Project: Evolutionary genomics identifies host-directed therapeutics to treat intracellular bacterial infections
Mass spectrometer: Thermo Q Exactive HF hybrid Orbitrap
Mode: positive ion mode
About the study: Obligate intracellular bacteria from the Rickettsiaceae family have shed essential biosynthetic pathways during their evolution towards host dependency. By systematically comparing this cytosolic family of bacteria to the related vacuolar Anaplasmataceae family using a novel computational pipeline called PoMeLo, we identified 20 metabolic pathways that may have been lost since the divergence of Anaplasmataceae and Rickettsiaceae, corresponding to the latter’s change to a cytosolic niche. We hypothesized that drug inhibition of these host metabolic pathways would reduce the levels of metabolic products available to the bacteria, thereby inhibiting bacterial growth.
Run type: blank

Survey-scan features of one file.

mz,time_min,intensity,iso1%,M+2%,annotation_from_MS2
214.0893,1.01,4.6e8,10,5,
139.9632,1.01,9.7e6,-,-,
140.9617,1.01,8.1e6,6,55,
103.9555,1.01,6.5e6,-,-,
136.0617,1.01,4.3e6,-,-,
111.9683,1.01,3.2e6,-,-,
116.9718,1.01,2.5e6,-,-,
212.0740,1.01,2.5e6,-,-,
72.9371,1.01,2.3e6,-,-,
259.8937,1.01,2.2e6,-,-,
114.9562,1.01,1.7e6,-,-,
159.9691,1.02,2.4e7,-,-,
111.0916,1.02,2.3e7,6,-,
102.1277,1.02,1.6e7,5,-,
113.1073,1.02,1.5e7,8,-,
139.1229,1.02,1.2e7,10,-,
75.0998,1.02,9.8e6,-,-,
184.1807,1.02,5.4e6,-,-,
114.0913,1.02,5.0e6,-,-,
117.1386,1.02,4.8e6,-,-,
100.1120,1.02,4.7e6,-,-,
116.1069,1.02,4.6e6,-,-,
336.8023,1.02,4.1e6,-,-,
145.1698,1.02,3.9e6,-,-,
88.0757,1.02,3.3e6,-,-,
144.1382,1.02,3.3e6,-,-,
223.9882,1.02,3.3e6,-,-,
95.0491,1.02,3.1e6,-,-,
286.8915,1.02,2.9e6,-,-,
98.0136,1.02,2.0e6,-,-,
145.9896,1.02,1.9e6,-,-,
157.9737,1.02,1.7e6,-,-,
157.1335,1.02,1.6e6,-,-,
99.0916,1.02,3.8e7,-,-,C5H11N2+
167.1541,1.02,5.8e6,9,-,
74.0601,1.02,2.0e6,-,-,
72.0808,1.02,1.9e6,-,-,
141.0000,1.04,3.4e7,-,-,
90.5068,1.04,5.5e6,-,-,
88.5091,1.04,3.3e6,-,-,
